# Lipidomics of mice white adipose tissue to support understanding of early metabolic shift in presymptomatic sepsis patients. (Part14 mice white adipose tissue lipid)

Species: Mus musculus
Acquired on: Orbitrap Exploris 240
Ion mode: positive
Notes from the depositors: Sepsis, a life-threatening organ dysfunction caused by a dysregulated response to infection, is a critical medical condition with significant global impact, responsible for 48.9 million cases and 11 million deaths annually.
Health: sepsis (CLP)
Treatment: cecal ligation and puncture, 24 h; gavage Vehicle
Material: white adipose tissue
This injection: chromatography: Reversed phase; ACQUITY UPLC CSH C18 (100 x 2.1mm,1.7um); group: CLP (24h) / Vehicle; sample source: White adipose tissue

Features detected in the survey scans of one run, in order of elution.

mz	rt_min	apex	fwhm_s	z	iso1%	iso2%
916.831	18.25	3.8e6	3	1	63	-
942.847	18.25	3.4e6	3	-	-	-
952.833	18.25	2.8e6	3	1	65	-
914.817	18.25	2.3e6	3	1	70	-
888.800	18.25	2.0e6	3	-	-	-
924.803	18.25	1.9e6	3	1	58	-
984.894	18.25	1.9e6	3	-	-	-
940.832	18.25	1.9e6	3	1	77	-
634.541	18.25	1.7e6	3	-	-	-
844.739	18.25	1.7e6	3	1	59	-
890.816	18.25	1.7e6	3	1	59	-
820.739	18.25	1.1e6	3	1	75	-
822.754	18.25	1.1e6	3	-	-	-
922.785	18.25	1.1e6	3	-	-	-
636.556	18.25	1.1e6	3	-	-	-
894.755	18.25	1.0e6	4	-	-	-
970.879	18.25	1.0e6	3	-	-	-
886.784	18.25	9.4e5	3	-	-	-
892.829	18.25	9.3e5	3	1	46	-
982.880	18.25	9.2e5	3	-	-	-
610.540	18.25	8.9e5	3	-	-	-
962.904	18.25	8.0e5	3	-	-	-
862.784	18.25	7.5e5	3	1	82	-
904.747	18.25	7.2e5	9	-	-	-
920.859	18.25	6.3e5	3	-	-	-
939.817	18.25	6.2e5	5	-	-	-
950.816	18.25	5.8e5	3	-	-	-
912.802	18.25	5.7e5	3	-	-	-
988.923	18.25	5.2e5	13	1	55	-
203.086	18.25	5.2e5	5	-	-	-
938.816	18.25	4.4e5	5	-	-	-
901.722	18.25	4.3e5	5	-	-	-
1130.007	18.27	7.4e6	5	1	83	33
1167.098	18.27	6.2e6	5	-	-	-
1103.993	18.27	5.9e6	6	1	76	33
1145.981	18.27	2.9e6	5	1	85	37
773.688	18.27	9.9e5	222	-	-	-
1211.131	18.27	6.3e5	5	1	77	34
1047.005	18.28	3.7e6	4	1	79	37
1120.969	18.28	1.5e6	6	1	57	19
